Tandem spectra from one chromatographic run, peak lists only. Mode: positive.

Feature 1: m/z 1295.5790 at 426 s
DOMINANT [over 70%]: 470.2227	357.1420	244.0893 | MAJOR [30 to 70%]: 686.3097	571.2648	553.2535	528.2488	358.1820	319.1960	312.1481	299.0986	246.1110	229.0823	227.0671	226.0762	199.1052	136.0757	133.0584	120.0829	104.0542 | MINOR [10 to 30%]: 558.2466	471.2174	466.2017	259.0906	254.1488	229.1171	228.1373	129.0640

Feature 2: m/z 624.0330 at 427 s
DOMINANT [over 70%]: 622.0283 | MINOR [10 to 30%]: 540.0045 | TRACE [up to 10%]: 624.0318	558.0134	541.0087	477.9865	475.9922	455.9863	415.9710	413.9750	393.9683	351.9573	331.9535

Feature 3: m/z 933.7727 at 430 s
DOMINANT [over 70%]: 244.0919	226.0809	129.1021	120.0799 | MAJOR [30 to 70%]: 709.3419	571.2717	563.2766	358.1701	357.1409	340.1503	319.1903	314.1715	261.1191	259.0865	246.1044	242.1434	235.1085	229.1210	229.0826	225.1224	199.1076	187.1416	187.0744	185.1360	136.0757	110.0724	102.0554	101.0696

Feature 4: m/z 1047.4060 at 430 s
DOMINANT [over 70%]: 357.1397	244.0930 | MAJOR [30 to 70%]: 470.2207	401.1657	357.1786	319.1914	246.1098	242.1481	229.0806	199.1080	183.1111	133.0601	120.0810	114.0540 | MINOR [10 to 30%]: 450.2336	387.1519	343.1590	333.1599	288.0874	250.1149	245.0910	231.0961	230.1509	228.1345	228.0997	215.1059	187.1474	136.0755

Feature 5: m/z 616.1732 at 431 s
DOMINANT [over 70%]: 616.1731 | MAJOR [30 to 70%]: 557.1589 | MINOR [10 to 30%]: 614.1757	558.1695 | TRACE [up to 10%]: 574.5458	559.1773	555.0785	552.6335	527.2238	525.7442	511.0629	498.1492	481.3673	447.2290	438.1966	431.3826	428.8936	417.4835	395.9243	378.9202	357.2346	326.1479	323.8278	313.1500	202.0865	190.9889	147.1150	120.0770

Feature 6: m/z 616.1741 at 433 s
DOMINANT [over 70%]: 616.1735 | MAJOR [30 to 70%]: 557.1627 | MINOR [10 to 30%]: 614.1754	558.1636 | TRACE [up to 10%]: 613.0178	602.0151	598.1707	573.2892	559.1624	541.1541	536.8502	531.8356	498.1514	497.1412	477.9961	470.4483	457.1787	432.8223	385.1051	326.1635	325.1507	324.0105	292.9216	248.1557	208.0650	157.0963	130.0482	112.0843

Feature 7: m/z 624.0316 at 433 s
DOMINANT [over 70%]: 622.0283 | MINOR [10 to 30%]: 540.0062 | TRACE [up to 10%]: 624.0312	558.0135	541.0055	477.9891	475.9902	455.9872	415.9743	413.9763	393.9712	331.9521	289.9427

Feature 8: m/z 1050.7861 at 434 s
DOMINANT [over 70%]: 244.0918 | MAJOR [30 to 70%]: 955.4797	471.2310	470.2257	357.1408	330.1560	246.1063	242.1436	228.1313	227.1038	216.0951	136.0762	129.1020	120.0793 | MINOR [10 to 30%]: 473.1610	358.1450	245.0940	235.1061	231.0992	229.1128	227.0631	226.0795	201.1216	201.0866	199.1032	181.0981	133.0611	121.0819

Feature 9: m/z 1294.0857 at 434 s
DOMINANT [over 70%]: 244.0913 | MAJOR [30 to 70%]: 357.1701	357.1366 | MINOR [10 to 30%]: 792.3654	654.5936	571.2755	557.2583	554.2461	538.1975	535.2206	490.2109	486.2113	470.2173	458.1922	443.1974	438.1758	360.1553	359.1310	286.1050	250.1143	246.1087	227.0652	226.0853	201.1188	201.0882	133.0578	129.1002	120.0809

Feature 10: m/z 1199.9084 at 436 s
DOMINANT [over 70%]: 244.0920 | MAJOR [30 to 70%]: 470.2214	129.1036	120.0799 | MINOR [10 to 30%]: 884.3907	757.3424	571.2726	486.2277	473.2271	387.1846	382.1336	358.1395	357.1411	340.1421	313.1286	295.1001	258.1035	247.1121	246.1080	245.0968	242.1486	235.1056	229.0818	227.1064	219.0776	216.0937	159.0867	136.0733

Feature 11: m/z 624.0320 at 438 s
DOMINANT [over 70%]: 622.0290 | MINOR [10 to 30%]: 540.0053 | TRACE [up to 10%]: 624.0299	558.0136	541.0081	477.9885	475.9926	455.9889	415.9710	413.9765	393.9697	353.9547	351.9595	331.9535	289.9409

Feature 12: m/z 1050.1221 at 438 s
DOMINANT [over 70%]: 357.1370	244.0934	136.0756 | MAJOR [30 to 70%]: 571.2728	470.2195	456.2392	246.1083	245.0912	229.1125	227.1041	216.0944	212.1050	201.0854	183.1113	129.1006	120.0792 | MINOR [10 to 30%]: 622.0320	410.1310	374.1722	358.1699	357.1748	319.2004	247.1131	230.0778	226.0805	215.1409	183.1508	159.0759

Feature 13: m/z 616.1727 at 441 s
DOMINANT [over 70%]: 616.1743 | MAJOR [30 to 70%]: 557.1613 | MINOR [10 to 30%]: 558.1636 | TRACE [up to 10%]: 614.1803	601.1757	559.2974	559.1614	556.1736	549.3124	543.1523	528.1841	523.8205	516.2863	499.1533	498.1520	454.2007	452.4973	418.2160	360.6927	335.8456	313.1576	278.1493	223.1634	206.9396	191.9308	129.1005	123.0657	120.0807

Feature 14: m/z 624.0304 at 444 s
DOMINANT [over 70%]: 622.0285 | MINOR [10 to 30%]: 540.0050 | TRACE [up to 10%]: 624.0325	558.0164	541.0067	477.9877	475.9894	455.9864	415.9718	413.9716	393.9688	331.9538	289.9427

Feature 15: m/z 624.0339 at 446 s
DOMINANT [over 70%]: 622.0283 | MINOR [10 to 30%]: 540.0051 | TRACE [up to 10%]: 624.0331	558.0148	541.0075	477.9872	475.9915	457.9798	455.9856	415.9730	413.9763	393.9685	351.9583	331.9532	289.9428	269.9374

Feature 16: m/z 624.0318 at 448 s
DOMINANT [over 70%]: 622.0283 | MINOR [10 to 30%]: 540.0056 | TRACE [up to 10%]: 624.0302	558.0157	541.0054	477.9898	475.9917	457.9851	455.9881	415.9710	413.9762	393.9688	351.9568	331.9519	290.9260	289.9435

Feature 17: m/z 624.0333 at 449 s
DOMINANT [over 70%]: 622.0278 | MINOR [10 to 30%]: 540.0038 | TRACE [up to 10%]: 624.0323	558.0154	541.0063	477.9887	475.9932	455.9842	415.9711	413.9751	393.9698	351.9592	331.9525	291.9372

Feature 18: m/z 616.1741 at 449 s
DOMINANT [over 70%]: 616.1728 | MAJOR [30 to 70%]: 557.1628 | MINOR [10 to 30%]: 558.1641 | TRACE [up to 10%]: 614.1860	559.1705	558.0302	554.6049	543.1489	527.1460	504.3364	498.1666	496.1505	473.0893	472.5657	458.3240	387.4441	360.3826	344.1646	328.0424	325.9083	323.2192	309.0935	292.9760	261.9551	205.9814	155.1219	129.1043	110.0665

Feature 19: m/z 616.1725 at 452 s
DOMINANT [over 70%]: 616.1725 | MAJOR [30 to 70%]: 558.1650	557.1586 | MINOR [10 to 30%]: 614.1859	559.1646	516.5260	498.1572	477.9835	455.9072	434.0238	431.4156	269.0733	206.1215 | TRACE [up to 10%]: 486.7488	475.9713	446.1564	443.0385	439.2600	395.2711	381.1201	379.2690	339.8584	337.0977	291.8870	264.9756	248.9589	211.1319	121.0406

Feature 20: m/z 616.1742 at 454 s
DOMINANT [over 70%]: 616.1725 | MAJOR [30 to 70%]: 558.1655	557.1622 | MINOR [10 to 30%]: 597.2880	564.5813	540.0076	464.0815	453.3740	407.2630	381.9210	341.1513	287.9427	213.1030 | TRACE [up to 10%]: 594.3247	482.3902	471.8006	458.8911	413.9696	382.9563	376.9318	355.2892	271.1439	244.1621	185.1728	181.9855	161.9830	158.9050	120.0792

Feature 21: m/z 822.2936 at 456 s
DOMINANT [over 70%]: 129.1035	120.0791 | MAJOR [30 to 70%]: 258.1065	245.1293	201.1214	196.0637	136.0757 | MINOR [10 to 30%]: 791.4747	786.7693	750.3116	698.6689	663.3654	558.2291	489.2679	458.2722	392.1826	387.1504	277.1098	242.1479	230.1098	211.1463	200.1033	185.0902	185.0533	183.1482	160.0888	156.0752	130.0638

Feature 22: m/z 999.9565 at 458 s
DOMINANT [over 70%]: 963.5414	737.3789	326.1667	136.0760 | MAJOR [30 to 70%]: 964.5500	850.4607	738.3729	574.3182	525.2646	516.2419	454.2238	428.2101	427.2020	399.2281	327.1714	284.1899	266.1631	244.0916	242.1503	233.1587	211.1431	204.0856	183.1469	159.0899	157.1311	138.0511	129.1026	120.0793

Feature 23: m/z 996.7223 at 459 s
DOMINANT [over 70%]: 136.0750	120.0821 | MAJOR [30 to 70%]: 963.5477	850.4668	738.3878	737.3801	525.2682	454.2257	326.1711	315.1262	314.1172	244.0892	233.1599	183.1482	129.1025 | MINOR [10 to 30%]: 964.5407	704.3634	638.3571	599.3488	429.1780	313.1872	276.1296	242.1531	235.1438	173.0735	157.1329	114.0539	110.0728

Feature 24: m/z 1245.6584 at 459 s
DOMINANT [over 70%]: 1035.5875	1034.5747	850.4609	737.3784	326.1707	314.1150 | MAJOR [30 to 70%]: 1036.5757	964.5453	963.5497	851.4649	742.3332	741.3267	738.3799	704.3695	670.2839	574.3143	557.2825	542.2217	525.2707	460.2716	455.2341	454.2312	429.1848	315.1286	260.1961	244.0899	183.1487	120.0802

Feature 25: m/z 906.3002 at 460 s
DOMINANT [over 70%]: 136.0743	120.0799 | MAJOR [30 to 70%]: 738.3781	737.3802	525.2588	244.0921	171.1133	129.1012	114.0581 | MINOR [10 to 30%]: 850.4619	628.2667	574.3179	574.3070	460.2695	326.1680	318.1885	293.1112	286.1339	284.2009	235.1397	219.1142	217.0611	215.1373	204.0859	201.1243	199.1794	186.1266	159.1048

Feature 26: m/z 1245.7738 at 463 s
DOMINANT [over 70%]: 737.3798	326.1702 | MAJOR [30 to 70%]: 1035.5844	1034.5801	963.5455	851.4725	850.4617	741.3186	738.3865	574.3110	525.2682	455.2284	454.2286	429.1812	315.1240	314.1140	260.1924	244.0910	147.1125	120.0793 | MINOR [10 to 30%]: 964.5410	542.2296	428.2139	343.1909	211.1437	183.1472	157.1345	138.0536

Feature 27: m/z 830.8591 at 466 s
DOMINANT [over 70%]: 136.0762	120.0798 | MAJOR [30 to 70%]: 737.3821	574.3206	454.2363	326.1734	315.1297	284.1971	266.1571	243.1328	211.1427	183.1499	171.1145	129.1022	110.0702 | MINOR [10 to 30%]: 773.4045	628.2678	525.2642	384.1853	262.1097	244.0940	242.1478	240.1282	239.1731	187.1463	185.1273	185.0881	143.1158

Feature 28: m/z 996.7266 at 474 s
DOMINANT [over 70%]: 737.3787	326.1664	315.1290	120.0817 | MAJOR [30 to 70%]: 850.4655	738.3840	575.3124	525.2667	454.2231	366.1353	314.1141	244.0896	242.1497	233.1641	204.0831	200.1046	185.1312	183.1485	171.1092	168.0664	138.0559	136.0750	129.1024 | MINOR [10 to 30%]: 963.5424	741.3257	574.3202	313.1844	217.0651

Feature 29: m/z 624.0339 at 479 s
DOMINANT [over 70%]: 622.0287 | MINOR [10 to 30%]: 540.0037 | TRACE [up to 10%]: 624.0300	558.0152	541.0042	477.9892	475.9920	457.9842	455.9875	415.9727	413.9763	393.9695	351.9575	331.9543	289.9428

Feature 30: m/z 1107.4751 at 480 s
DOMINANT [over 70%]: 963.5480	737.3807	326.1662	120.0787 | MAJOR [30 to 70%]: 1034.5815	964.5329	852.4688	851.4765	850.4584	742.3732	738.3773	687.3322	574.3192	557.2329	454.2304	429.1808	315.1298	314.1125	313.1826	266.1662	260.2007	244.0936	212.1070	204.0867	138.0525	136.0758	129.1013 | MINOR [10 to 30%]: 157.1306

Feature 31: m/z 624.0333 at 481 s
DOMINANT [over 70%]: 622.0287 | MINOR [10 to 30%]: 540.0051 | TRACE [up to 10%]: 624.0345	558.0159	541.0098	477.9873	475.9934	457.9829	455.9867	415.9700	413.9744	393.9669	351.9609	331.9550	269.9365

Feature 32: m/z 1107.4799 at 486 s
DOMINANT [over 70%]: 1034.5948	326.1671 | MAJOR [30 to 70%]: 964.5485	963.5446	851.4607	850.4657	737.3798	460.2704	454.2274	369.2867	315.1285	314.1152	313.1873	278.1095	244.0923	185.1257	183.1488	173.0707	147.1129	136.0749	129.1007	120.0798 | MINOR [10 to 30%]: 1035.5883	542.2175	478.1920	428.2135	405.1774	211.1475

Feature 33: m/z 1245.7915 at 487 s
DOMINANT [over 70%]: 326.1690 | MAJOR [30 to 70%]: 1035.5767	1034.5862	963.5419	850.4614	741.3142	737.3752	574.3187	315.1291	244.0925	136.0754	120.0804 | MINOR [10 to 30%]: 1147.6680	964.5502	738.3911	670.2899	591.3040	497.2698	461.2752	455.2248	429.1813	407.1483	286.1214	260.1968	233.1599	217.0625	204.0844	157.1300

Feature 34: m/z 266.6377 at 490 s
DOMINANT [over 70%]: 192.9549	184.0725	162.9464	136.9315 | MAJOR [30 to 70%]: 180.9539	154.9405	118.9196	112.9924	104.1079 | MINOR [10 to 30%]: 228.9812	217.9207	210.9669	198.9680	172.9517	166.0635	149.0355	140.9370	139.0307	135.9207	131.0015	130.0323	125.0012	122.0126 | TRACE [up to 10%]: 158.0381	106.0634	104.9982	98.9851	96.0958

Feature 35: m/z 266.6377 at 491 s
DOMINANT [over 70%]: 184.0725	136.9301 | MAJOR [30 to 70%]: 210.9656	162.9450	118.9208	112.9909	104.1071 | MINOR [10 to 30%]: 236.9832	228.9763	208.0031	198.9640	192.9578	186.0785	180.9550	172.9523	166.0631	164.9755	154.9388	131.0011	124.9990 | TRACE [up to 10%]: 226.0143	216.9737	169.0961	167.0423	163.0124	158.0356	140.0636	98.9862

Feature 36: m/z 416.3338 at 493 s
DOMINANT [over 70%]: 416.3343 | MINOR [10 to 30%]: 145.0485	144.1017 | TRACE [up to 10%]: 405.9549	373.1395	354.2058	335.1896	324.0968	319.1855	294.9160	289.0855	266.8875	255.0154	243.9417	243.0968	237.2179	219.2045	189.1535	180.9534	159.0431	157.0441	155.9931	153.1281	151.1471	146.0477	132.0807	119.0977	111.0858

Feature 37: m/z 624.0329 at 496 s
DOMINANT [over 70%]: 622.0284 | MINOR [10 to 30%]: 540.0043 | TRACE [up to 10%]: 624.0345	558.0150	541.0086	477.9880	475.9918	457.9851	455.9861	415.9709	413.9752	393.9700	351.9597	331.9524	289.9421

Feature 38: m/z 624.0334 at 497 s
DOMINANT [over 70%]: 622.0291 | MINOR [10 to 30%]: 540.0058 | TRACE [up to 10%]: 624.0290	558.0153	541.0083	477.9886	475.9917	455.9893	415.9737	413.9776	393.9712	351.9580	331.9523	269.9355

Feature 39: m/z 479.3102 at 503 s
DOMINANT [over 70%]: 184.0732 | MAJOR [30 to 70%]: 337.2701 | MINOR [10 to 30%]: 479.3119	124.9995	104.1068 | TRACE [up to 10%]: 465.8665	464.3119	450.2434	441.3059	424.0275	383.0769	370.9319	344.2201	338.2763	325.9192	299.2587	295.9576	287.9595	281.9393	260.8419	254.8563	240.9447	203.0188	175.1442	154.9460	128.0181	111.1146	95.0937

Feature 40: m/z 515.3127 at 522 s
DOMINANT [over 70%]: 459.2471 | MAJOR [30 to 70%]: 104.1071 | MINOR [10 to 30%]: 478.3280	313.2723	146.9815 | TRACE [up to 10%]: 515.3115	486.2769	485.7714	479.3300	478.2558	475.2157	467.2122	460.2496	449.1936	437.1978	431.1813	419.2630	415.2194	334.9589	331.2198	314.2754	240.0980	203.0448	192.9572	184.0730	180.9565	162.9466	125.0003

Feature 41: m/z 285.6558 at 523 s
DOMINANT [over 70%]: 184.0722 | MAJOR [30 to 70%]: 162.9463	136.9311	112.9912	104.1064 | MINOR [10 to 30%]: 226.0174	210.9674	198.9674	192.9553	180.9546	166.0598	163.9548	154.9421	149.0109	131.0063	124.9994	118.9202 | TRACE [up to 10%]: 265.1251	258.0394	240.0979	236.9825	228.9760	216.9831	190.9655	172.9498	158.0373	149.0333	124.9251

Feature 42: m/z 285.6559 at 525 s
DOMINANT [over 70%]: 184.0723 | MAJOR [30 to 70%]: 210.9670	180.9552	162.9442	136.9300	112.9910 | MINOR [10 to 30%]: 256.1226	240.1044	240.0279	236.9759	228.9825	215.9686	207.9962	198.9694	192.9580	172.9534	166.0626	163.0164	154.9409	149.0405	131.0022	130.0256	124.9974	122.9179	119.0890	118.9222	114.9555	104.1050

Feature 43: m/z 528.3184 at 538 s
DOMINANT [over 70%]: 104.1064 | MAJOR [30 to 70%]: 478.3240	340.2913	185.0733	184.0705 | MINOR [10 to 30%]: 504.3476	485.2683	475.2107	457.2057	449.1917	440.2074	432.0901	389.3125	387.2864	386.1529	379.0756	341.3007	341.2871	339.2834	286.9441	284.1158	266.2539	225.0081	186.0794	154.9411	136.9299	105.1092	98.9872

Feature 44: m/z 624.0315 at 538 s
DOMINANT [over 70%]: 622.0289 | MINOR [10 to 30%]: 540.0025 | TRACE [up to 10%]: 624.0275	558.0151	541.0076	477.9896	475.9944	455.9857	415.9695	413.9773	393.9706	351.9598	331.9536

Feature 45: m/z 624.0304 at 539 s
DOMINANT [over 70%]: 622.0283 | MINOR [10 to 30%]: 540.0052 | TRACE [up to 10%]: 624.0311	558.0145	541.0048	477.9877	475.9929	455.9856	415.9726	413.9738	393.9681	352.9439	351.9601	331.9527

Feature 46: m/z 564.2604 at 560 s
DOMINANT [over 70%]: 477.2262 | MAJOR [30 to 70%]: 460.2123	459.2158	184.0712 | MINOR [10 to 30%]: 536.2830	535.2412	534.2529	520.7455	496.2290	495.2358	488.7310	487.7284	478.2253	468.7180	468.2159	459.7121	372.1147	341.2249	323.2203	275.1599	272.0457	213.9986	210.9675	194.8450	183.0151	176.9253	136.9290	135.9093

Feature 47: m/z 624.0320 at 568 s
DOMINANT [over 70%]: 622.0283 | MINOR [10 to 30%]: 540.0038 | TRACE [up to 10%]: 624.0330	558.0154	541.0098	478.9923	477.9877	475.9911	455.9834	415.9724	413.9752	393.9687	351.9610	331.9529

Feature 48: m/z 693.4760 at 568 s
DOMINANT [over 70%]: 693.4719 | MINOR [10 to 30%]: 668.0233	647.3074	605.5511	593.2191	579.1205	560.9319	521.2297	510.5460	504.9314	489.7482	446.4928	445.5179	432.3093	422.2676	411.7617	393.9746	355.9235	334.1191	329.8944	321.1868	319.1285	298.1049	266.1206	245.1303	226.0452	129.1039	104.1064

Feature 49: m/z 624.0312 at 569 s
DOMINANT [over 70%]: 622.0290 | MINOR [10 to 30%]: 540.0046 | TRACE [up to 10%]: 624.0357	558.0151	541.0059	477.9903	475.9922	455.9878	415.9725	413.9758	393.9708	351.9599	331.9521	329.9572	289.9419

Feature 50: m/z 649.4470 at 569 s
DOMINANT [over 70%]: 649.4474 | MINOR [10 to 30%]: 184.0719 | TRACE [up to 10%]: 647.8592	625.0105	623.0219	588.2028	522.2910	518.7584	507.2908	477.0280	461.9658	448.4210	422.1936	374.8288	358.0027	341.2963	341.1917	326.0486	323.2122	321.2081	256.9831	234.8973	213.0855	207.0770	187.0053	155.1120	131.1085	111.0627

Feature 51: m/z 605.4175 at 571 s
DOMINANT [over 70%]: 605.4210 | MINOR [10 to 30%]: 487.2802	477.2226	421.1922	184.0734 | TRACE [up to 10%]: 564.1130	534.2495	510.3209	508.2369	479.4786	474.2113	470.2152	459.2193	427.8227	405.7140	367.0588	353.2550	346.7986	346.0688	339.2167	338.2167	331.9543	293.1737	291.1395	261.1570	233.1558	176.1584	130.1117

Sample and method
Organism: Mus musculus
MS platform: maXis
Study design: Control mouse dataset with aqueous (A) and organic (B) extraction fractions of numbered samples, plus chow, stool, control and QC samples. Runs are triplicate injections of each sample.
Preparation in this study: Aqueous and organic extraction fractions; LC-MS on a Bruker maXis QTOF.
Extract: aqueous
Data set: Mouse dataset
